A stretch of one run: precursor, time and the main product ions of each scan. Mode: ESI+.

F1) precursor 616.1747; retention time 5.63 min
Peak | M/Z | INTENSITY
---: | ---: | ---:
1 | 110.0732 | 8
2 | 160.1222 | 6
3 | 162.0789 | 6
4 | 163.0755 | 5
5 | 177.1155 | 5
6 | 217.1580 | 6
7 | 239.0889 | 5
8 | 247.0638 | 5
9 | 287.0452 | 5
10 | 299.0327 | 7
11 | 320.0715 | 6
12 | 353.1535 | 5
13 | 379.8543 | 6
14 | 386.9551 | 5
15 | 410.1639 | 7
16 | 435.2633 | 5
17 | 455.9860 | 4
18 | 485.1047 | 5
19 | 494.7814 | 5
20 | 537.8173 | 4
21 | 546.3054 | 5
22 | 555.2816 | 6
23 | 557.1609 | 47
24 | 558.1649 | 15
25 | 558.2460 | 6
26 | 559.0400 | 7
27 | 601.0118 | 5
28 | 616.1747 | 100

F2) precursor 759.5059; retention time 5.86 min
Peak | M/Z | INTENSITY
---: | ---: | ---:
1 | 101.0715 | 4
2 | 110.0694 | 9
3 | 116.9952 | 5
4 | 129.1024 | 6
5 | 130.0580 | 4
6 | 154.0495 | 4
7 | 157.0971 | 4
8 | 158.0956 | 4
9 | 186.1286 | 4
10 | 187.1436 | 4
11 | 199.0700 | 6
12 | 201.1203 | 16
13 | 240.1366 | 6
14 | 241.1382 | 4
15 | 243.1314 | 6
16 | 247.2353 | 10
17 | 257.1512 | 4
18 | 259.0949 | 4
19 | 264.2671 | 100
20 | 265.2678 | 12
21 | 323.2617 | 3
22 | 335.1999 | 4
23 | 341.1770 | 5
24 | 362.2414 | 10
25 | 380.2504 | 21
26 | 437.2201 | 5
27 | 499.3383 | 4
28 | 749.5803 | 5

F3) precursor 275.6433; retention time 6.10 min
Peak | M/Z | INTENSITY
---: | ---: | ---:
1 | 86.0974 | 10
2 | 104.1103 | 16
3 | 112.9912 | 16
4 | 118.9233 | 8
5 | 124.9987 | 29
6 | 131.0004 | 11
7 | 136.9310 | 10
8 | 149.0123 | 9
9 | 150.0180 | 9
10 | 154.9411 | 13
11 | 162.9452 | 20
12 | 167.0232 | 16
13 | 170.9128 | 11
14 | 172.9525 | 15
15 | 180.9575 | 14
16 | 184.0731 | 100
17 | 188.9227 | 11
18 | 190.9626 | 28
19 | 196.9265 | 9
20 | 198.9684 | 12
21 | 206.9280 | 12
22 | 210.9665 | 13
23 | 214.9389 | 37
24 | 216.9772 | 54
25 | 232.9475 | 15
26 | 237.9913 | 13
27 | 240.1004 | 10
28 | 256.0019 | 26

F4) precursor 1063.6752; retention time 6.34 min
Peak | M/Z | INTENSITY
---: | ---: | ---:
1 | 104.1076 | 23
2 | 184.0728 | 46
3 | 483.2487 | 21
4 | 484.2526 | 5
5 | 502.3287 | 5
6 | 520.3400 | 100
7 | 521.3436 | 25
8 | 522.3471 | 4
9 | 526.3294 | 5
10 | 542.3228 | 43
11 | 543.3256 | 15
12 | 544.3403 | 91
13 | 545.3427 | 25
14 | 546.3474 | 5
15 | 1061.6562 | 7
16 | 1063.6749 | 22

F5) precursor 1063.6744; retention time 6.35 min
Peak | M/Z | INTENSITY
---: | ---: | ---:
1 | 104.1074 | 31
2 | 184.0723 | 39
3 | 483.2481 | 56
4 | 484.2535 | 13
5 | 502.3296 | 4
6 | 520.3409 | 67
7 | 521.3458 | 15
8 | 534.3619 | 3
9 | 542.3227 | 100
10 | 543.3285 | 28
11 | 544.3387 | 51
12 | 545.3401 | 19
13 | 546.3456 | 4
14 | 1061.6547 | 7
15 | 1063.6765 | 11

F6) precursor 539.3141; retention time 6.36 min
Peak | M/Z | INTENSITY
---: | ---: | ---:
1 | 104.1078 | 13
2 | 146.9812 | 19
3 | 184.0740 | 9
4 | 337.2724 | 14
5 | 439.2186 | 4
6 | 483.2488 | 100
7 | 484.2556 | 6
8 | 502.3261 | 9

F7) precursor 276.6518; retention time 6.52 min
Peak | M/Z | INTENSITY
---: | ---: | ---:
1 | 98.9859 | 5
2 | 102.9257 | 6
3 | 104.1073 | 33
4 | 112.9904 | 12
5 | 118.9182 | 4
6 | 124.9995 | 19
7 | 131.0011 | 20
8 | 136.9328 | 12
9 | 149.0117 | 18
10 | 150.0174 | 5
11 | 154.9408 | 14
12 | 162.9463 | 16
13 | 163.0143 | 11
14 | 167.0209 | 22
15 | 172.9513 | 13
16 | 180.9596 | 21
17 | 184.0735 | 100
18 | 190.9629 | 52
19 | 192.9552 | 18
20 | 198.9659 | 14
21 | 208.9716 | 5
22 | 210.9691 | 9
23 | 216.9764 | 51
24 | 222.0207 | 4
25 | 228.9777 | 12
26 | 234.9901 | 5
27 | 244.0264 | 6
28 | 258.0404 | 10

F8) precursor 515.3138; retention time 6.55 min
Peak | M/Z | INTENSITY
---: | ---: | ---:
1 | 104.1075 | 26
2 | 146.9816 | 12
3 | 184.0727 | 4
4 | 216.9786 | 5
5 | 313.2728 | 24
6 | 459.2479 | 100
7 | 460.2520 | 5
8 | 478.3277 | 10

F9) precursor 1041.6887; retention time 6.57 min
Peak | M/Z | INTENSITY
---: | ---: | ---:
1 | 104.1075 | 22
2 | 184.0725 | 49
3 | 459.2474 | 8
4 | 478.3309 | 5
5 | 485.2636 | 3
6 | 496.3388 | 100
7 | 497.3430 | 25
8 | 498.3461 | 5
9 | 518.3221 | 18
10 | 519.3247 | 5
11 | 522.3555 | 5
12 | 528.3447 | 5
13 | 544.3372 | 9
14 | 546.3550 | 95
15 | 547.3573 | 27
16 | 548.3594 | 5
17 | 1041.6870 | 25

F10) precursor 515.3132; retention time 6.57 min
Peak | M/Z | INTENSITY
---: | ---: | ---:
1 | 104.1071 | 33
2 | 146.9808 | 14
3 | 184.0723 | 5
4 | 216.9774 | 6
5 | 313.2723 | 27
6 | 314.2752 | 3
7 | 415.2213 | 5
8 | 459.2472 | 100
9 | 460.2518 | 5
10 | 478.3267 | 9
11 | 479.3328 | 3

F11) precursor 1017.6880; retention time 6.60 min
Peak | M/Z | INTENSITY
---: | ---: | ---:
1 | 104.1081 | 10
2 | 184.0722 | 100
3 | 185.0761 | 6
4 | 459.2488 | 5
5 | 478.3315 | 5
6 | 496.3391 | 70
7 | 497.3432 | 18
8 | 518.3208 | 7
9 | 522.3559 | 47
10 | 523.3593 | 11
11 | 544.3352 | 6
12 | 1017.6871 | 17

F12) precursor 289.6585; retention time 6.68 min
Peak | M/Z | INTENSITY
---: | ---: | ---:
1 | 104.1075 | 14
2 | 112.9906 | 8
3 | 125.0006 | 21
4 | 131.0025 | 9
5 | 136.9323 | 13
6 | 149.0100 | 15
7 | 154.9419 | 6
8 | 166.0621 | 6
9 | 167.0205 | 7
10 | 172.9496 | 6
11 | 181.0235 | 7
12 | 184.0718 | 100
13 | 188.9219 | 7
14 | 190.9619 | 22
15 | 192.9571 | 7
16 | 196.9274 | 21
17 | 198.9666 | 20
18 | 210.9670 | 7
19 | 214.9397 | 30
20 | 216.9771 | 34
21 | 228.9757 | 15
22 | 232.9510 | 12
23 | 237.9930 | 23
24 | 240.0975 | 12
25 | 244.0214 | 7
26 | 252.9561 | 7
27 | 256.0025 | 40
28 | 274.0126 | 13

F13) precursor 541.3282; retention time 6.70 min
Peak | M/Z | INTENSITY
---: | ---: | ---:
1 | 104.1070 | 23
2 | 146.9815 | 12
3 | 339.2887 | 21
4 | 475.2093 | 4
5 | 485.2622 | 100
6 | 486.2673 | 6
7 | 504.3442 | 6

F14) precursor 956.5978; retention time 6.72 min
Peak | M/Z | INTENSITY
---: | ---: | ---:
1 | 104.1073 | 11
2 | 184.0724 | 34
3 | 504.3443 | 6
4 | 522.3540 | 100
5 | 523.3576 | 25
6 | 524.3625 | 3

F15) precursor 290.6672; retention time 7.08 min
Peak | M/Z | INTENSITY
---: | ---: | ---:
1 | 98.9872 | 17
2 | 104.1091 | 12
3 | 124.9977 | 61
4 | 136.9305 | 24
5 | 139.0301 | 9
6 | 146.9745 | 12
7 | 149.0088 | 9
8 | 162.9484 | 19
9 | 167.0279 | 15
10 | 172.9510 | 25
11 | 180.9531 | 16
12 | 181.0222 | 19
13 | 184.0737 | 100
14 | 184.1126 | 9
15 | 185.0724 | 18
16 | 190.9594 | 42
17 | 192.9536 | 9
18 | 198.0480 | 10
19 | 198.9673 | 22
20 | 202.0031 | 11
21 | 208.9731 | 12
22 | 210.9637 | 11
23 | 216.9309 | 9
24 | 216.9772 | 32
25 | 234.9925 | 14
26 | 240.0971 | 12
27 | 258.0396 | 17
28 | 260.0727 | 11

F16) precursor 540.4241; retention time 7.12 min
Peak | M/Z | INTENSITY
---: | ---: | ---:
1 | 104.1105 | 10
2 | 119.0337 | 5
3 | 123.1209 | 5
4 | 124.9982 | 10
5 | 161.1190 | 5
6 | 184.0699 | 33
7 | 211.1464 | 6
8 | 283.2128 | 5
9 | 283.2630 | 34
10 | 284.2661 | 10
11 | 285.1404 | 5
12 | 285.9464 | 5
13 | 295.1219 | 5
14 | 298.9677 | 5
15 | 330.0687 | 5
16 | 340.3202 | 100
17 | 341.3201 | 18
18 | 342.3140 | 9
19 | 356.1655 | 5
20 | 366.3370 | 11
21 | 438.3340 | 5
22 | 449.3390 | 5
23 | 491.8098 | 5
24 | 503.7213 | 5
25 | 506.3518 | 10
26 | 506.4356 | 6
27 | 507.0664 | 5
28 | 540.4222 | 18

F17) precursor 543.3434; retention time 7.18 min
Peak | M/Z | INTENSITY
---: | ---: | ---:
1 | 104.1073 | 21
2 | 146.9813 | 12
3 | 341.3042 | 20
4 | 487.2783 | 100
5 | 488.2818 | 8
6 | 506.3599 | 7

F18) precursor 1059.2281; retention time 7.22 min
Peak | M/Z | INTENSITY
---: | ---: | ---:
1 | 104.1062 | 37
2 | 105.1089 | 3
3 | 120.0820 | 3
4 | 184.0705 | 19
5 | 185.0676 | 3
6 | 261.0848 | 3
7 | 487.2790 | 35
8 | 488.2817 | 14
9 | 506.3661 | 9
10 | 524.3705 | 96
11 | 525.3733 | 23
12 | 526.3784 | 4
13 | 543.3665 | 3
14 | 546.3517 | 100
15 | 547.3584 | 23
16 | 548.3575 | 7
17 | 549.3572 | 4
18 | 592.4719 | 4
19 | 628.2034 | 3
20 | 905.8782 | 3
21 | 998.5306 | 3
22 | 1047.7252 | 13
23 | 1048.7358 | 4
24 | 1056.9690 | 4

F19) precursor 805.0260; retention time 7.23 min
Peak | M/Z | INTENSITY
---: | ---: | ---:
1 | 104.1076 | 73
2 | 105.1093 | 7
3 | 125.0012 | 5
4 | 136.0854 | 5
5 | 146.9821 | 7
6 | 147.1061 | 6
7 | 184.0723 | 100
8 | 222.0875 | 5
9 | 240.1085 | 6
10 | 341.3038 | 8
11 | 342.3099 | 10
12 | 409.3097 | 5
13 | 487.2802 | 65
14 | 488.2881 | 7
15 | 504.8072 | 8
16 | 506.3584 | 8
17 | 513.8209 | 11
18 | 521.2744 | 7
19 | 524.3724 | 11
20 | 525.3781 | 7
21 | 543.3450 | 15
22 | 543.8387 | 15
23 | 546.3540 | 58
24 | 547.3575 | 20
25 | 590.7190 | 6
26 | 688.1702 | 6
27 | 704.1953 | 5
28 | 748.7604 | 6

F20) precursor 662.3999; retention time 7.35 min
Peak | M/Z | INTENSITY
---: | ---: | ---:
1 | 86.0980 | 2
2 | 104.1112 | 1
3 | 134.1155 | 2
4 | 146.9802 | 1
5 | 184.0701 | 7
6 | 196.1326 | 4
7 | 214.1392 | 3
8 | 322.1493 | 2
9 | 336.1782 | 2
10 | 337.2767 | 2
11 | 351.2299 | 1
12 | 353.1761 | 2
13 | 374.8769 | 1
14 | 432.4106 | 1
15 | 446.7303 | 1
16 | 449.2778 | 1
17 | 450.2721 | 2
18 | 458.1472 | 1
19 | 477.0853 | 1
20 | 487.2812 | 5
21 | 488.2756 | 1
22 | 549.3152 | 5
23 | 550.3362 | 2
24 | 550.5523 | 2
25 | 599.9395 | 2
26 | 641.4176 | 3
27 | 645.9719 | 1
28 | 662.3971 | 100

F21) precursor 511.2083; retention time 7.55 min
Peak | M/Z | INTENSITY
---: | ---: | ---:
1 | 104.1072 | 13
2 | 104.1248 | 4
3 | 124.9984 | 5
4 | 134.9920 | 4
5 | 143.0682 | 4
6 | 153.9890 | 5
7 | 184.0713 | 30
8 | 193.9775 | 4
9 | 229.0458 | 5
10 | 241.9183 | 4
11 | 271.0880 | 5
12 | 286.9081 | 3
13 | 323.1899 | 5
14 | 336.1993 | 6
15 | 339.3379 | 4
16 | 351.1872 | 5
17 | 369.3384 | 6
18 | 370.3472 | 8
19 | 371.7934 | 3
20 | 389.7892 | 4
21 | 392.1699 | 7
22 | 425.0311 | 4
23 | 434.0656 | 4
24 | 446.0840 | 6
25 | 449.2308 | 4
26 | 450.0930 | 4
27 | 509.3169 | 4
28 | 511.2085 | 100

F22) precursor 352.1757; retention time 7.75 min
Peak | M/Z | INTENSITY
---: | ---: | ---:
1 | 140.9831 | 21
2 | 142.9999 | 31
3 | 149.0103 | 34
4 | 153.0214 | 37
5 | 153.9897 | 17
6 | 157.0162 | 20
7 | 161.0084 | 23
8 | 169.0138 | 21
9 | 170.9950 | 39
10 | 171.0305 | 15
11 | 172.9902 | 20
12 | 174.9899 | 71
13 | 176.9836 | 17
14 | 185.0089 | 33
15 | 185.0452 | 16
16 | 187.0053 | 39
17 | 189.0053 | 100
18 | 190.9985 | 21
19 | 199.0275 | 29
20 | 203.0181 | 34
21 | 205.0222 | 18
22 | 305.1226 | 19
23 | 307.1357 | 46
24 | 309.1490 | 32
25 | 325.1483 | 16
26 | 327.1599 | 47
27 | 328.1636 | 16
28 | 329.2026 | 20

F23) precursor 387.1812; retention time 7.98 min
Peak | M/Z | INTENSITY
---: | ---: | ---:
1 | 130.9983 | 23
2 | 140.9846 | 69
3 | 142.9797 | 22
4 | 148.9922 | 20
5 | 153.9926 | 30
6 | 154.9969 | 17
7 | 156.9816 | 21
8 | 157.0133 | 25
9 | 163.0060 | 17
10 | 164.9940 | 19
11 | 166.9999 | 38
12 | 169.0128 | 17
13 | 170.9966 | 32
14 | 174.9885 | 70
15 | 177.0192 | 14
16 | 185.0089 | 35
17 | 186.9916 | 23
18 | 189.0046 | 100
19 | 191.0021 | 60
20 | 197.0071 | 20
21 | 199.0226 | 16
22 | 201.0002 | 19
23 | 205.0201 | 18
24 | 209.0107 | 35
25 | 211.0013 | 15
26 | 215.0264 | 15
27 | 223.0379 | 15
28 | 235.0279 | 15

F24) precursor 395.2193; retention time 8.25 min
Peak | M/Z | INTENSITY
---: | ---: | ---:
1 | 116.9794 | 22
2 | 130.9994 | 17
3 | 142.9996 | 17
4 | 148.9621 | 31
5 | 149.0087 | 15
6 | 157.0134 | 13
7 | 158.9944 | 29
8 | 161.0121 | 13
9 | 167.0356 | 15
10 | 170.9933 | 45
11 | 173.0101 | 45
12 | 174.9895 | 100
13 | 177.0033 | 43
14 | 181.0519 | 15
15 | 184.9856 | 15
16 | 185.0116 | 26
17 | 189.0051 | 88
18 | 191.0025 | 22
19 | 195.0690 | 14
20 | 199.0247 | 25
21 | 201.0214 | 13
22 | 203.0211 | 33
23 | 217.0352 | 12
24 | 327.1550 | 12
25 | 329.1754 | 13
26 | 347.1874 | 14
27 | 349.1902 | 12
28 | 367.2000 | 13

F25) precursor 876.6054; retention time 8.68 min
Peak | M/Z | INTENSITY
---: | ---: | ---:
1 | 129.1065 | 6
2 | 177.1092 | 4
3 | 184.0705 | 73
4 | 186.0706 | 7
5 | 225.7386 | 5
6 | 245.2252 | 5
7 | 250.2509 | 19
8 | 262.2501 | 100
9 | 263.2550 | 14
10 | 272.2551 | 9
11 | 280.2616 | 16
12 | 333.3239 | 4
13 | 367.2800 | 10
14 | 371.1559 | 4
15 | 504.4785 | 10
16 | 505.4774 | 9
17 | 516.4773 | 43
18 | 517.4774 | 22
19 | 518.4897 | 11
20 | 519.4875 | 6
21 | 534.4908 | 35
22 | 535.4868 | 9
23 | 597.4890 | 7
24 | 691.5337 | 4
25 | 696.5384 | 5
26 | 697.5433 | 7
27 | 701.9329 | 6
28 | 859.5822 | 8

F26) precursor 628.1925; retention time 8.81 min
Peak | M/Z | INTENSITY
---: | ---: | ---:
1 | 149.0447 | 6
2 | 167.0551 | 12
3 | 223.0614 | 51
4 | 224.0614 | 17
5 | 225.0418 | 41
6 | 226.0437 | 6
7 | 227.0437 | 7
8 | 266.9967 | 9
9 | 281.0478 | 12
10 | 285.0087 | 40
11 | 286.0104 | 7
12 | 287.0076 | 9
13 | 297.0836 | 9
14 | 299.0589 | 50
15 | 300.0609 | 15
16 | 301.0547 | 6
17 | 303.0181 | 14
18 | 341.0109 | 6
19 | 342.0135 | 5
20 | 355.0688 | 100
21 | 356.0692 | 29
22 | 357.0677 | 21
23 | 359.0268 | 27
24 | 360.0267 | 8
25 | 361.0326 | 6
26 | 371.1013 | 17
27 | 373.0790 | 18
28 | 429.0874 | 9

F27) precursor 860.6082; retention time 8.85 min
Peak | M/Z | INTENSITY
---: | ---: | ---:
1 | 88.0485 | 4
2 | 89.0605 | 3
3 | 125.0022 | 3
4 | 146.9892 | 3
5 | 159.1451 | 3
6 | 177.1095 | 4
7 | 184.0714 | 100
8 | 185.0748 | 11
9 | 186.0764 | 13
10 | 219.8894 | 3
11 | 234.0062 | 3
12 | 250.2535 | 6
13 | 262.2523 | 53
14 | 263.2529 | 7
15 | 280.2641 | 5
16 | 307.7751 | 5
17 | 500.4802 | 9
18 | 501.4995 | 7
19 | 518.4893 | 18
20 | 519.4915 | 6
21 | 601.5222 | 5
22 | 635.3374 | 3
23 | 677.4653 | 6
24 | 680.5489 | 4
25 | 681.5683 | 5
26 | 801.4802 | 5
27 | 842.6314 | 4
28 | 857.5745 | 5

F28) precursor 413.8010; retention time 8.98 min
Peak | M/Z | INTENSITY
---: | ---: | ---:
1 | 86.0990 | 8
2 | 87.1084 | 4
3 | 98.9855 | 3
4 | 119.0854 | 4
5 | 125.0003 | 15
6 | 131.0876 | 3
7 | 163.1668 | 3
8 | 177.1261 | 6
9 | 179.1420 | 6
10 | 180.1496 | 4
11 | 183.0577 | 4
12 | 184.0381 | 3
13 | 184.0724 | 100
14 | 185.0761 | 11
15 | 204.1899 | 3
16 | 292.1582 | 3
17 | 331.2621 | 6
18 | 332.2664 | 7
19 | 387.2917 | 4
20 | 411.3509 | 5

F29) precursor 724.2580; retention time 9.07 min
Peak | M/Z | INTENSITY
---: | ---: | ---:
1 | 667.1954 | 7
2 | 669.2020 | 4
3 | 683.2309 | 100
4 | 684.2378 | 30
5 | 685.2291 | 41
6 | 686.2321 | 11

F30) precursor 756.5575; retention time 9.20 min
Peak | M/Z | INTENSITY
---: | ---: | ---:
1 | 103.0782 | 3
2 | 124.9963 | 3
3 | 133.0870 | 4
4 | 177.1111 | 4
5 | 184.0728 | 100
6 | 754.5194 | 5
7 | 756.5583 | 74

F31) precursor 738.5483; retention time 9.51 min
Peak | M/Z | INTENSITY
---: | ---: | ---:
1 | 89.0587 | 1
2 | 104.1109 | 3
3 | 133.0840 | 2
4 | 142.9389 | 2
5 | 147.1036 | 2
6 | 164.9215 | 3
7 | 177.1041 | 1
8 | 184.0732 | 3
9 | 185.0749 | 1
10 | 191.1273 | 3
11 | 205.1458 | 1
12 | 213.1218 | 1
13 | 214.0114 | 2
14 | 248.2495 | 1
15 | 266.1922 | 2
16 | 269.2418 | 1
17 | 273.0666 | 1
18 | 327.1169 | 1
19 | 353.2255 | 2
20 | 484.3245 | 1
21 | 498.9821 | 1
22 | 575.5099 | 2
23 | 585.3503 | 1
24 | 598.3743 | 1
25 | 621.7132 | 2
26 | 708.9566 | 1
27 | 735.6277 | 1
28 | 738.5485 | 100

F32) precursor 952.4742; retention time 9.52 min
Peak | M/Z | INTENSITY
---: | ---: | ---:
1 | 146.9791 | 19
2 | 230.9084 | 10
3 | 246.9015 | 7
4 | 278.9224 | 7
5 | 282.8144 | 7
6 | 288.9773 | 7
7 | 289.9830 | 9
8 | 303.9882 | 12
9 | 305.9788 | 100
10 | 306.9803 | 18
11 | 307.9845 | 10
12 | 337.0317 | 6
13 | 513.1312 | 7
14 | 542.3063 | 8
15 | 555.1138 | 9
16 | 615.4125 | 6
17 | 626.2488 | 13
18 | 667.4537 | 7
19 | 668.4735 | 10
20 | 683.4834 | 8
21 | 763.3607 | 6
22 | 807.4519 | 9
23 | 850.5366 | 9
24 | 851.5446 | 7
25 | 904.6054 | 9
26 | 909.5966 | 7
27 | 950.4604 | 10
28 | 952.4728 | 45

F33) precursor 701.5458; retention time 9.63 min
Peak | M/Z | INTENSITY
---: | ---: | ---:
1 | 121.1006 | 3
2 | 161.1304 | 5
3 | 173.1335 | 4
4 | 184.0715 | 38
5 | 202.1137 | 3
6 | 223.0636 | 6
7 | 252.2650 | 8
8 | 264.2675 | 47
9 | 265.2730 | 4
10 | 281.0553 | 4
11 | 282.2713 | 4
12 | 285.0081 | 4
13 | 299.0553 | 5
14 | 333.1612 | 4
15 | 333.2029 | 100
16 | 334.2082 | 24
17 | 335.2172 | 26
18 | 359.0336 | 5
19 | 369.3479 | 6
20 | 370.3532 | 6
21 | 378.3230 | 3
22 | 430.1013 | 3
23 | 502.4976 | 5
24 | 520.5106 | 8
25 | 522.5101 | 3
26 | 568.0217 | 4
27 | 683.5685 | 4
28 | 701.5477 | 46

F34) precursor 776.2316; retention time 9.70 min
Peak | M/Z | INTENSITY
---: | ---: | ---:
1 | 167.0555 | 17
2 | 184.0724 | 21
3 | 223.0620 | 40
4 | 224.0646 | 11
5 | 225.0408 | 16
6 | 239.0964 | 5
7 | 266.9975 | 5
8 | 281.0517 | 12
9 | 285.0085 | 28
10 | 286.0073 | 6
11 | 297.0806 | 10
12 | 299.0598 | 67
13 | 300.0627 | 18
14 | 301.0593 | 6
15 | 341.0209 | 9
16 | 355.0682 | 100
17 | 356.0687 | 32
18 | 357.0644 | 19
19 | 359.0285 | 59
20 | 360.0264 | 12
21 | 361.0280 | 8
22 | 371.1023 | 31
23 | 372.1017 | 8
24 | 373.0840 | 17
25 | 415.0407 | 5
26 | 429.0871 | 15
27 | 430.0917 | 8
28 | 445.1164 | 7

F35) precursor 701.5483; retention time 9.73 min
Peak | M/Z | INTENSITY
---: | ---: | ---:
1 | 184.0719 | 17
2 | 299.0590 | 4
3 | 333.2016 | 100
4 | 334.2043 | 14
5 | 335.2163 | 9
6 | 355.0688 | 5
7 | 701.5488 | 60

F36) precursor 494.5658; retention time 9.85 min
Peak | M/Z | INTENSITY
---: | ---: | ---:
1 | 187.0393 | 4
2 | 205.0376 | 3
3 | 257.2640 | 3
4 | 271.3181 | 4
5 | 402.1893 | 4
6 | 410.0607 | 4
7 | 474.4579 | 4
8 | 494.5631 | 100

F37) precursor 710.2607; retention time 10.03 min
Peak | M/Z | INTENSITY
---: | ---: | ---:
1 | 333.0702 | 6
2 | 341.2072 | 5
3 | 369.3499 | 3
4 | 415.1095 | 5
5 | 417.1068 | 4
6 | 433.1248 | 5
7 | 651.2020 | 14
8 | 652.2155 | 5
9 | 653.2155 | 4
10 | 654.2057 | 4
11 | 667.2338 | 100
12 | 667.7358 | 7
13 | 668.2394 | 50
14 | 669.2344 | 63
15 | 670.2325 | 15
16 | 671.2139 | 9
17 | 685.2463 | 12
18 | 686.2393 | 3
19 | 687.2477 | 4
20 | 688.2382 | 3

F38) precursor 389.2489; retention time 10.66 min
Peak | M/Z | INTENSITY
---: | ---: | ---:
1 | 149.0152 | 5
2 | 225.0395 | 5
3 | 258.8805 | 6
4 | 269.2517 | 5
5 | 283.1641 | 5
6 | 300.0664 | 5
7 | 331.1417 | 5
8 | 387.2005 | 5
9 | 387.2349 | 19
10 | 387.2732 | 25
11 | 389.2472 | 100

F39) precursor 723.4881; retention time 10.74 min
Peak | M/Z | INTENSITY
---: | ---: | ---:
1 | 439.2028 | 20
2 | 440.2079 | 6
3 | 495.2643 | 100
4 | 496.2673 | 33
5 | 497.2674 | 6
6 | 551.3271 | 97
7 | 552.3300 | 34
8 | 553.3324 | 6
9 | 607.3890 | 84
10 | 608.3936 | 26
11 | 609.3935 | 6
12 | 663.4526 | 45
13 | 664.4550 | 21
14 | 665.4619 | 6
15 | 685.4336 | 16
16 | 686.4388 | 5

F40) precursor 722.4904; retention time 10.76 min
Peak | M/Z | INTENSITY
---: | ---: | ---:
1 | 439.2011 | 23
2 | 440.2013 | 8
3 | 495.2650 | 100
4 | 496.2670 | 35
5 | 551.3265 | 95
6 | 552.3329 | 36
7 | 553.3409 | 5
8 | 607.3900 | 75
9 | 608.3915 | 26
10 | 609.3977 | 7
11 | 663.4527 | 37
12 | 664.4510 | 13
13 | 665.4451 | 4
14 | 685.4289 | 9

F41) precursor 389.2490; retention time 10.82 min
Peak | M/Z | INTENSITY
---: | ---: | ---:
1 | 178.8496 | 5
2 | 279.0804 | 5
3 | 329.2232 | 4
4 | 387.1798 | 5
5 | 387.2310 | 12
6 | 387.2653 | 26
7 | 389.2495 | 100

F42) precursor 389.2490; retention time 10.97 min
Peak | M/Z | INTENSITY
---: | ---: | ---:
1 | 149.0246 | 5
2 | 225.0432 | 5
3 | 225.1425 | 5
4 | 247.0048 | 5
5 | 256.1574 | 5
6 | 257.9734 | 5
7 | 274.1415 | 6
8 | 387.2349 | 24
9 | 387.2697 | 15
10 | 389.2498 | 100

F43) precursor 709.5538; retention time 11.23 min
Peak | M/Z | INTENSITY
---: | ---: | ---:
1 | 161.1337 | 5
2 | 189.1487 | 4
3 | 200.8563 | 5
4 | 299.0580 | 4
5 | 341.2062 | 100
6 | 342.2065 | 12
7 | 343.2274 | 5
8 | 374.0999 | 4
9 | 465.0305 | 4
10 | 709.5543 | 36

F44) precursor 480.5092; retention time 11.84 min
Peak | M/Z | INTENSITY
---: | ---: | ---:
1 | 176.1183 | 2
2 | 228.2349 | 6
3 | 256.2626 | 11
4 | 284.2919 | 2
5 | 287.0204 | 2
6 | 312.3193 | 2
7 | 319.1014 | 2
8 | 422.3361 | 2
9 | 443.3130 | 2
10 | 480.5142 | 100

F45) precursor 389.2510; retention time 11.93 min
Peak | M/Z | INTENSITY
---: | ---: | ---:
1 | 107.9723 | 6
2 | 151.0358 | 6
3 | 154.0686 | 8
4 | 214.1960 | 6
5 | 215.1265 | 8
6 | 234.1401 | 7
7 | 252.1364 | 7
8 | 273.0547 | 6
9 | 275.0914 | 7
10 | 290.8959 | 6
11 | 297.1759 | 6
12 | 300.1641 | 6
13 | 329.1732 | 7
14 | 330.2340 | 5
15 | 387.1934 | 15
16 | 387.2396 | 30
17 | 387.2701 | 33
18 | 389.2485 | 100

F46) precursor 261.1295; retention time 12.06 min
Peak | M/Z | INTENSITY
---: | ---: | ---:
1 | 91.0526 | 6
2 | 95.0677 | 6
3 | 119.0769 | 4
4 | 122.0565 | 5
5 | 133.0783 | 4
6 | 133.1010 | 4
7 | 135.1059 | 4
8 | 139.0855 | 5
9 | 142.0784 | 5
10 | 147.0745 | 5
11 | 158.0949 | 5
12 | 161.0952 | 10
13 | 162.0600 | 7
14 | 164.1264 | 5
15 | 167.1159 | 6
16 | 174.1036 | 5
17 | 175.1090 | 5
18 | 176.1057 | 4
19 | 184.0935 | 9
20 | 187.1199 | 4
21 | 189.0867 | 10
22 | 191.1034 | 4
23 | 194.0414 | 4
24 | 199.1495 | 5
25 | 204.0988 | 5
26 | 207.1265 | 6
27 | 219.1226 | 8
28 | 261.1297 | 100

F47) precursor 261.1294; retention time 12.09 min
Peak | M/Z | INTENSITY
---: | ---: | ---:
1 | 91.0454 | 7
2 | 110.0929 | 5
3 | 111.0843 | 7
4 | 119.0593 | 6
5 | 121.0618 | 8
6 | 136.0583 | 5
7 | 137.0872 | 9
8 | 147.0822 | 9
9 | 149.0581 | 6
10 | 150.1031 | 6
11 | 158.0839 | 5
12 | 159.0757 | 5
13 | 161.0915 | 9
14 | 162.0876 | 6
15 | 163.0599 | 5
16 | 172.0875 | 5
17 | 174.1164 | 5
18 | 177.1179 | 5
19 | 179.1141 | 8
20 | 189.0868 | 5
21 | 190.1033 | 6
22 | 191.1248 | 5
23 | 205.1217 | 8
24 | 219.0858 | 5
25 | 235.0816 | 5
26 | 241.0993 | 5
27 | 245.1465 | 6
28 | 261.1281 | 100

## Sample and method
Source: Mus musculus
Mass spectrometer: impact
Method: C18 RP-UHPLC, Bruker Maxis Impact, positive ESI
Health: colorectal cancer
Extract: methanol-water (1:1)
Material: caecum tissue
Dataset: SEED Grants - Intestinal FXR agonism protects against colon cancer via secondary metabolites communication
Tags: SEED Grants, Mouse, GNPS, Metabolomics
MassIVE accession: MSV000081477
